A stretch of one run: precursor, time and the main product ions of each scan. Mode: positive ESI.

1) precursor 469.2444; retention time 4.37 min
81.067	11
123.047	8
125.099	11
140.095	11
143.103	9
159.080	8
165.130	13
167.069	9
183.096	21
186.102	8
189.139	9
194.090	14
201.167	8
215.133	11
223.139	15
263.160	9
268.122	14
318.677	9
359.140	9
366.199	11
383.136	8
397.224	8
409.215	11
466.252	24
467.221	21
467.255	36
467.310	11
469.239	100

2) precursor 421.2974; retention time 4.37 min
90.093	13
95.086	9
123.040	22
127.078	9
133.090	8
147.077	8
147.102	10
151.093	9
153.092	8
167.106	8
191.079	8
191.112	8
196.067	8
231.097	11
231.133	10
276.073	11
307.160	8
307.191	15
329.120	9
337.720	9
351.048	10
361.195	11
378.174	10
383.227	14
393.190	13
401.230	16
419.239	100
421.296	91

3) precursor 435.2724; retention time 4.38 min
121.070	2
123.046	5
125.117	3
142.089	3
147.044	3
161.086	4
183.104	4
200.053	2
203.094	2
224.927	3
233.058	3
236.099	3
245.138	4
246.148	3
249.146	4
254.147	3
266.104	3
292.173	4
293.179	3
327.698	3
346.206	3
403.190	3
417.264	3
432.243	3
432.738	3
433.217	13
433.260	22
435.274	100

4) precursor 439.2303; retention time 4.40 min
94.074	10
129.073	10
130.067	13
163.064	12
166.094	11
167.108	10
187.023	10
189.136	12
223.125	12
226.126	11
230.083	12
236.081	10
236.188	11
262.179	11
263.161	10
294.112	13
304.143	17
308.136	11
325.201	10
333.171	12
347.146	12
359.241	17
423.105	14
424.094	11
426.693	13
436.273	22
437.265	39
439.234	100

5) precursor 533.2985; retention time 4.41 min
125.097	43
127.077	22
135.077	22
153.090	28
169.103	20
213.113	29
217.128	20
227.109	19
231.064	19
279.159	22
289.143	19
308.162	25
341.197	27
345.156	20
359.196	30
373.169	19
377.170	22
387.200	27
393.227	22
419.251	26
477.277	22
497.287	22
513.267	24
515.278	20
517.286	33
517.318	36
531.296	100
531.352	47

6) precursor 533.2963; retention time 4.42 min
119.082	25
125.100	37
133.093	29
146.091	31
151.074	31
157.087	23
189.113	29
209.147	27
210.125	24
213.108	33
231.118	23
234.128	23
246.128	23
261.124	29
292.142	23
335.177	29
342.166	23
353.183	29
355.213	31
373.217	54
374.177	27
393.214	23
400.260	25
401.215	42
497.271	41
515.296	28
531.257	91
531.303	100

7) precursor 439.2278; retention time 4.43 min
107.073	6
117.094	5
137.063	5
137.094	9
139.111	7
173.138	6
197.127	9
207.098	6
213.157	9
223.096	5
229.146	7
233.143	6
235.095	6
243.235	6
249.155	10
255.159	6
267.102	5
294.119	19
327.189	12
331.106	5
342.314	5
351.222	5
423.272	6
433.155	6
436.271	15
437.204	14
437.256	23
439.232	100

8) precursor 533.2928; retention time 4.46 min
89.060	16
101.060	19
143.107	25
173.096	19
181.120	15
191.143	14
198.155	14
213.111	20
227.127	33
291.121	18
321.730	15
335.177	15
373.196	22
381.167	14
387.195	33
387.239	29
393.221	18
394.223	15
419.239	29
432.278	15
454.237	18
473.292	17
477.287	18
495.318	15
497.274	18
515.285	50
531.242	28
531.294	100

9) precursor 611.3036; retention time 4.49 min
121.096	8
143.110	8
177.118	6
189.122	6
200.124	6
205.109	6
212.147	7
225.071	10
227.124	6
295.153	6
305.087	6
307.171	7
393.187	6
396.227	9
409.178	6
409.215	6
423.205	9
483.144	8
513.215	6
519.320	7
573.328	7
590.358	7
593.308	8
599.850	8
608.367	6
609.335	37
609.699	6
611.305	100

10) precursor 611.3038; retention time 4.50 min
139.112	6
147.121	5
149.095	6
153.060	6
177.110	7
181.087	7
183.100	6
211.118	7
227.059	8
241.153	5
294.210	5
304.163	5
352.262	6
369.200	7
378.939	6
387.242	6
391.212	6
420.242	6
461.261	5
467.268	6
516.237	6
584.097	6
594.332	6
595.282	7
608.318	17
609.286	12
609.325	31
611.305	100

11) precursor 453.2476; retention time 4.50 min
83.053	9
85.031	7
99.087	8
111.080	8
143.098	8
146.076	10
151.113	8
166.025	9
175.126	7
209.112	10
245.112	10
245.133	8
248.126	7
263.083	7
273.065	10
285.020	11
332.167	9
335.166	7
336.682	10
352.107	10
365.133	11
365.162	13
369.102	7
439.228	12
444.736	10
450.301	8
451.266	65
453.251	100

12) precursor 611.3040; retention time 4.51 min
133.091	9
171.060	8
178.135	7
184.129	8
201.046	7
207.138	10
227.127	8
228.134	7
241.098	7
245.147	8
247.132	7
349.198	7
365.197	8
369.730	7
405.195	6
409.244	8
417.247	6
420.095	6
423.207	13
432.257	6
437.214	11
443.146	8
539.252	7
587.310	10
593.337	9
608.331	14
609.328	37
611.306	100

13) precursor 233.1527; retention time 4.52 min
79.056	4
128.079	10
137.106	9
140.066	9
143.051	9
172.025	6
176.070	7
181.079	8
187.083	8
192.091	8
200.110	7
202.120	11
204.094	8
205.101	6
207.056	9
207.158	4
209.053	8
210.064	8
211.124	9
213.106	7
221.113	7
222.119	7
233.153	100

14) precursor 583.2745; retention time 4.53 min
115.074	9
123.043	10
150.100	8
151.073	9
153.095	7
160.127	6
167.109	10
215.141	6
227.089	7
245.052	7
257.117	7
308.195	7
315.179	6
339.172	8
369.188	9
373.199	7
409.177	9
423.209	8
425.202	7
533.706	6
567.286	11
579.860	8
580.305	8
580.354	29
580.828	9
581.293	22
581.358	25
583.270	100

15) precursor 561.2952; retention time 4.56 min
89.062	44
125.096	26
133.085	21
149.103	20
157.083	19
191.137	18
213.113	42
227.130	71
245.137	23
293.164	18
307.187	18
333.156	26
351.173	18
373.184	89
381.260	22
383.215	19
387.205	43
397.226	20
401.219	54
402.232	18
407.267	19
415.241	23
525.281	35
543.278	92
543.379	31
558.337	20
559.292	100
559.328	84

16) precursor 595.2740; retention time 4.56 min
109.063	9
131.083	10
147.121	7
150.109	9
167.105	9
173.063	8
182.126	9
183.114	7
187.115	10
191.112	10
201.064	8
225.124	10
227.130	8
237.158	8
239.151	10
309.226	7
318.147	7
333.166	8
379.202	10
409.184	10
415.233	9
421.172	9
423.204	9
525.268	8
557.311	8
592.328	33
593.003	11
593.330	100

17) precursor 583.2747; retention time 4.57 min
99.045	16
110.027	8
123.115	8
133.082	15
139.111	10
151.114	16
165.095	9
175.114	11
177.116	11
189.115	8
211.090	14
211.127	9
221.138	11
242.100	11
305.170	8
357.205	11
381.186	12
395.165	30
437.212	10
512.347	10
567.311	12
579.858	13
580.350	39
581.253	21
581.304	41
581.370	18
581.690	8
583.280	100

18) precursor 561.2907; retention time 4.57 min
95.086	18
109.071	18
125.095	21
171.103	23
175.106	19
177.128	17
189.114	35
193.129	21
199.108	18
213.112	17
227.129	100
228.127	18
261.114	18
291.159	17
337.165	17
363.204	18
373.191	17
397.223	44
398.225	18
415.235	58
447.272	33
503.308	20
523.270	19
525.274	43
527.162	17
543.283	46
559.294	46
559.325	71

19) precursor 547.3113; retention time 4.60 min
83.083	21
125.099	28
146.094	23
171.102	43
195.108	34
213.112	60
227.126	57
228.136	20
231.122	85
243.131	21
283.085	21
327.189	22
335.153	23
341.191	24
355.213	51
359.202	34
369.226	22
373.223	100
387.201	45
387.233	34
401.215	73
511.286	88
512.287	32
529.301	98
530.299	34
531.302	28
545.273	21
545.340	63

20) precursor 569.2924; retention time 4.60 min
115.078	2
125.098	3
137.096	3
190.122	3
213.112	3
227.127	4
245.060	3
245.146	3
349.199	2
371.185	2
373.223	3
376.178	2
381.195	3
395.209	4
401.221	3
402.220	3
407.202	3
409.182	4
409.230	3
451.252	3
463.254	2
521.316	2
555.261	2
566.298	2
566.373	4
566.460	3
567.303	11
569.291	100

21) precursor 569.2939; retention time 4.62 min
121.101	2
146.104	2
167.073	3
189.118	2
205.081	3
211.100	3
213.123	3
223.164	3
251.126	5
289.147	2
299.142	2
301.110	4
355.224	2
363.658	2
381.193	6
395.201	4
409.220	4
417.221	2
437.218	3
453.240	3
481.248	2
553.295	5
566.352	3
566.463	4
567.258	2
567.314	17
567.361	5
569.294	100

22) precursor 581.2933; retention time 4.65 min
95.090	11
99.067	10
124.050	11
125.105	10
133.087	12
143.111	9
175.096	10
184.067	14
189.094	9
205.121	9
215.043	10
337.196	8
353.200	10
363.209	17
393.182	12
395.207	9
397.197	9
407.209	14
424.253	8
435.201	9
441.175	8
463.259	10
550.289	10
563.272	9
578.300	15
578.351	14
579.346	70
581.299	100

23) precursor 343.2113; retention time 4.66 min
85.027	40
91.055	44
95.083	53
102.970	40
109.100	36
119.085	33
153.092	47
157.095	51
160.134	44
162.108	43
163.114	39
181.155	34
196.133	50
200.080	36
209.057	39
213.046	41
217.070	44
221.156	39
224.982	40
232.102	37
247.167	61
263.099	43
271.119	63
296.139	50
299.823	39
323.307	49
341.270	94
341.313	100

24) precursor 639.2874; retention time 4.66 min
133.081	33
139.075	36
149.056	29
155.085	31
163.113	28
177.112	29
184.076	31
190.121	30
206.104	32
211.097	34
227.128	45
239.097	40
297.179	38
306.162	30
309.167	36
326.143	38
413.694	28
451.190	32
455.231	29
479.296	28
487.098	29
598.252	32
623.349	60
636.304	55
636.364	53
637.276	34
637.324	40
637.378	100

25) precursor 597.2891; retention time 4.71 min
125.095	2
177.116	3
183.061	1
184.078	1
191.126	2
197.079	2
211.096	3
213.113	2
227.128	2
261.102	1
309.161	2
335.188	1
380.218	1
393.206	1
401.219	3
401.251	2
402.219	1
409.182	5
423.194	6
424.208	1
437.216	4
438.217	2
581.278	1
581.428	2
594.344	2
595.304	6
595.344	10
597.292	100

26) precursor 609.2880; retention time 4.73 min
115.075	4
125.097	5
131.071	4
133.094	4
171.117	7
177.112	5
183.102	5
189.115	5
208.096	5
209.081	4
221.134	4
227.129	11
325.202	5
360.707	4
381.136	5
401.243	5
421.183	6
423.201	9
424.203	6
435.188	5
465.231	4
573.359	4
606.366	11
607.235	4
607.303	15
607.345	19
607.423	4
609.287	100

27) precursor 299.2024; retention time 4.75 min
122.106	7
125.105	7
129.069	6
133.057	11
137.127	8
145.107	9
151.147	6
169.103	13
171.131	8
187.024	8
188.029	9
217.052	6
227.172	7
238.182	7
239.135	12
249.058	6
252.126	13
253.207	8
261.044	6
263.075	11
263.209	12
275.085	7
279.176	8
280.268	8
282.153	7
283.176	7
289.144	7
299.200	100

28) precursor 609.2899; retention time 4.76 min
133.088	3
171.104	4
177.111	3
195.060	2
206.131	3
209.081	3
219.102	2
227.129	5
243.042	2
245.135	6
249.173	2
327.167	3
333.199	4
361.183	3
388.228	3
421.178	6
421.256	4
423.197	5
424.192	3
438.255	3
443.159	3
539.278	3
606.342	3
606.379	5
606.410	3
607.294	7
607.348	11
609.289	100

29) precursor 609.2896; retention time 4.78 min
80.054	5
115.076	7
125.097	6
126.057	5
133.077	11
150.064	5
153.093	5
155.103	6
161.092	4
184.068	8
218.094	4
246.140	6
251.121	6
339.685	5
369.154	5
375.209	6
417.246	5
421.183	5
422.191	6
435.202	6
438.208	6
455.234	6
509.307	5
571.319	5
589.351	7
606.342	12
607.315	27
609.288	100

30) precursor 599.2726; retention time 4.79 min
89.059	26
115.077	12
121.107	13
125.095	16
133.083	27
167.120	20
177.114	12
221.137	18
227.128	33
231.128	16
243.131	11
243.170	12
245.073	19
355.133	12
409.180	11
412.173	21
413.209	17
425.175	14
441.207	17
441.240	12
489.243	11
565.308	11
581.346	11
596.306	35
596.350	26
597.294	61
597.347	43
599.280	100

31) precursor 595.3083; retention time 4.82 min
80.049	3
89.063	5
125.095	5
133.084	3
144.077	3
181.080	4
183.098	5
204.131	3
209.076	3
213.118	4
243.146	3
268.175	3
285.144	3
377.198	5
407.209	6
409.208	5
413.218	3
425.186	3
435.206	3
525.258	3
557.272	3
578.359	3
592.320	6
592.406	6
593.325	24
593.363	13
593.729	3
595.312	100

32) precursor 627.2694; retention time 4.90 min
108.043	9
125.096	21
133.084	9
177.092	13
209.081	18
213.114	32
227.128	29
231.055	9
245.072	21
263.080	24
265.166	9
278.191	12
319.107	9
365.178	12
398.179	9
439.162	29
453.178	15
454.177	12
457.178	25
458.180	10
515.289	17
576.327	10
611.317	11
615.373	9
623.303	12
624.035	56
624.306	100
625.315	54

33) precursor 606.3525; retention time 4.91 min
89.060	23
101.057	19
125.098	21
133.084	31
157.089	27
171.101	31
189.111	35
211.093	20
213.112	30
227.129	100
228.132	30
231.120	17
245.139	32
351.188	18
383.213	26
401.224	65
402.222	18
402.670	19
415.233	50
423.199	59
433.263	17
571.307	64
587.375	17
589.318	27
603.348	83
603.388	44
604.398	20
606.349	36

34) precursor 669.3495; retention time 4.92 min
99.043	10
121.103	9
137.135	8
171.041	9
179.100	8
184.077	18
228.125	8
243.146	10
251.094	8
251.130	8
263.078	7
283.157	8
307.160	9
307.185	11
398.267	12
415.238	7
424.139	10
453.179	10
493.242	11
509.246	10
636.359	10
651.412	8
653.377	9
666.434	12
667.334	100
667.516	8
667.715	9
669.351	38

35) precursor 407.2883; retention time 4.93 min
133.104	9
139.041	7
147.116	7
149.136	7
154.947	8
183.081	6
193.118	7
195.107	10
209.098	7
217.097	9
224.116	8
232.130	8
247.064	8
249.198	8
252.134	10
261.061	11
278.141	11
282.113	8
299.332	9
307.205	10
347.151	7
365.153	8
389.196	8
389.240	11
404.296	20
405.228	31
405.271	24
407.290	100

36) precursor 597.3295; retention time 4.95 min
87.045	4
107.086	5
123.085	4
171.114	4
183.099	4
189.111	4
212.139	4
227.129	10
227.159	4
233.127	4
245.144	4
261.145	5
262.148	4
267.126	5
397.225	12
398.222	5
399.716	4
409.222	10
410.216	3
413.217	7
579.319	3
583.309	8
583.361	4
593.868	3
594.343	16
595.228	4
595.343	56
597.325	100

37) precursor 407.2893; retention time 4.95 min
117.091	19
123.111	9
138.030	14
144.080	12
151.079	15
158.096	11
178.092	10
207.100	8
215.138	14
225.181	9
233.213	15
235.083	8
239.189	12
249.079	11
260.201	9
286.158	10
293.140	9
293.220	8
309.175	8
333.204	13
335.188	8
367.142	10
375.316	9
405.189	21
405.224	24
405.263	10
405.281	13
407.283	100

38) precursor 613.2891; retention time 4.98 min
89.060	10
125.098	8
133.084	14
134.093	7
139.092	7
165.092	11
175.103	12
177.111	10
189.115	8
227.062	13
227.129	14
245.074	9
263.073	7
283.092	7
339.153	10
355.196	7
397.156	7
425.181	27
426.188	7
427.240	8
443.192	9
471.182	12
595.347	8
598.329	7
610.333	10
611.165	10
611.301	45
613.290	100

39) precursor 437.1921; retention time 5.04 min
97.103	5
99.040	3
109.105	3
153.092	3
163.087	4
175.105	2
184.108	2
189.138	3
203.097	3
211.147	2
245.136	5
247.172	2
251.045	2
263.076	4
264.146	3
267.101	2
273.148	3
310.169	2
320.030	2
341.204	2
349.157	3
357.225	4
359.030	2
365.158	2
388.330	3
420.307	3
435.271	21
437.196	100

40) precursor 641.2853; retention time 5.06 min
125.098	5
133.093	10
157.088	6
209.048	8
217.076	6
227.061	20
227.128	36
245.070	23
263.081	32
301.095	6
319.110	10
351.173	5
397.149	6
401.214	5
415.167	12
451.228	4
453.181	43
454.183	12
455.225	5
469.241	10
471.176	5
472.194	4
558.266	5
638.316	6
638.379	16
639.344	17
639.406	8
641.286	100

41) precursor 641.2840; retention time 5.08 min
99.043	7
125.094	12
133.088	10
143.085	7
209.047	6
227.058	15
227.126	27
228.135	6
245.071	23
256.098	7
263.085	13
351.175	7
375.157	6
397.220	7
453.177	42
453.302	6
455.231	9
456.160	6
471.186	8
607.316	6
611.339	12
623.342	7
626.342	6
638.392	14
638.455	7
639.335	30
639.378	14
641.283	100

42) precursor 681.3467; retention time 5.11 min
133.084	6
150.091	5
157.101	7
173.121	7
177.109	7
184.072	13
189.113	5
204.117	5
211.098	5
227.122	6
293.185	8
335.229	6
351.191	7
403.214	5
415.241	8
437.221	6
438.223	5
480.290	7
493.238	11
541.137	5
677.363	6
678.321	15
678.385	8
678.469	6
679.332	25
679.366	27
679.451	28
681.346	100

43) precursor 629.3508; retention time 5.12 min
89.065	8
133.086	26
153.109	10
155.106	14
173.118	14
177.115	12
189.113	17
211.092	9
227.131	24
245.135	13
249.814	8
300.164	10
301.164	11
369.228	21
370.248	12
387.238	29
394.182	9
440.293	10
441.248	24
469.246	26
470.255	12
573.313	9
611.343	30
612.353	19
625.319	13
626.319	100
627.320	46
629.359	20

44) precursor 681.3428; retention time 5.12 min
95.086	12
102.064	12
133.080	20
135.082	11
155.105	20
173.116	11
175.137	12
184.073	54
185.078	14
191.126	14
209.129	18
243.140	20
305.176	16
331.227	13
334.176	11
493.248	17
521.287	11
593.372	13
625.766	15
661.419	13
665.363	15
665.415	13
678.335	20
678.398	19
679.266	15
679.322	87
679.463	100
681.345	96

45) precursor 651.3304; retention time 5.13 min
86.105	12
133.087	17
163.112	11
184.074	21
213.147	11
227.125	13
263.170	10
276.164	12
291.119	10
293.129	12
295.131	13
324.121	8
325.231	9
409.219	10
423.195	12
429.359	10
431.322	8
465.251	12
467.222	9
477.779	9
533.272	14
633.677	10
648.342	8
648.416	13
649.351	57
649.422	13
649.457	13
651.338	100

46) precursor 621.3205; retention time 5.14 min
204.972	14
210.926	8
243.938	13
245.933	13
246.915	14
248.917	9
267.940	9
269.941	11
274.928	11
285.950	13
287.946	20
288.934	11
289.947	20
309.956	17
329.958	9
331.953	22
351.959	18
393.972	29
413.984	17
415.976	17
455.990	15
475.992	29
477.990	20
540.008	100
558.019	27
618.371	12
619.365	18
621.323	44

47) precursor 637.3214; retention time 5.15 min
89.061	24
133.088	25
135.118	9
149.134	10
161.113	11
175.044	9
191.146	11
221.134	10
228.137	14
249.150	9
279.175	10
283.085	11
333.209	16
378.198	9
399.224	9
420.253	16
421.226	9
422.022	9
449.212	16
451.212	9
623.353	11
634.336	11
634.381	16
634.447	11
635.315	28
635.371	24
635.434	37
637.315	100

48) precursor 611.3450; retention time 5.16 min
89.062	5
125.094	7
133.086	12
153.095	7
172.116	5
173.108	6
177.117	5
221.143	13
225.114	4
227.127	12
245.146	4
293.354	4
351.189	6
402.279	5
415.228	5
423.249	10
428.365	10
437.219	6
451.231	5
579.301	5
591.311	5
595.303	5
597.330	13
608.339	12
609.283	14
609.321	27
609.355	19
611.344	100

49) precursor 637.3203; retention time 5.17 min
87.045	11
87.066	10
109.103	8
115.076	12
133.101	8
144.073	8
162.107	8
227.127	12
233.112	10
249.117	10
335.216	11
351.212	8
385.202	8
393.180	10
435.267	11
449.215	20
449.251	9
479.279	9
554.804	9
617.365	9
634.360	26
634.420	9
635.155	9
635.297	17
635.346	25
635.381	42
635.445	14
637.324	100

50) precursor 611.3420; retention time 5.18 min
124.077	10
133.083	13
134.090	13
138.068	9
151.110	14
175.097	12
177.110	13
197.131	11
211.093	9
225.107	9
227.128	9
251.163	11
253.130	9
257.141	9
267.155	10
391.211	10
397.221	10
423.169	9
428.357	10
439.247	9
451.223	11
577.384	10
593.331	12
597.339	12
608.315	9
608.367	11
609.323	42
611.340	100

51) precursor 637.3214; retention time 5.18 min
79.051	12
86.101	9
127.113	10
160.117	9
173.112	10
177.115	15
184.071	16
192.070	16
197.134	10
243.145	14
244.831	10
393.208	10
415.240	10
435.260	11
439.271	10
451.249	11
599.359	13
617.349	14
621.384	10
623.351	10
634.278	12
634.338	12
634.369	27
635.309	37
635.341	39
635.379	53
635.428	44
637.320	100
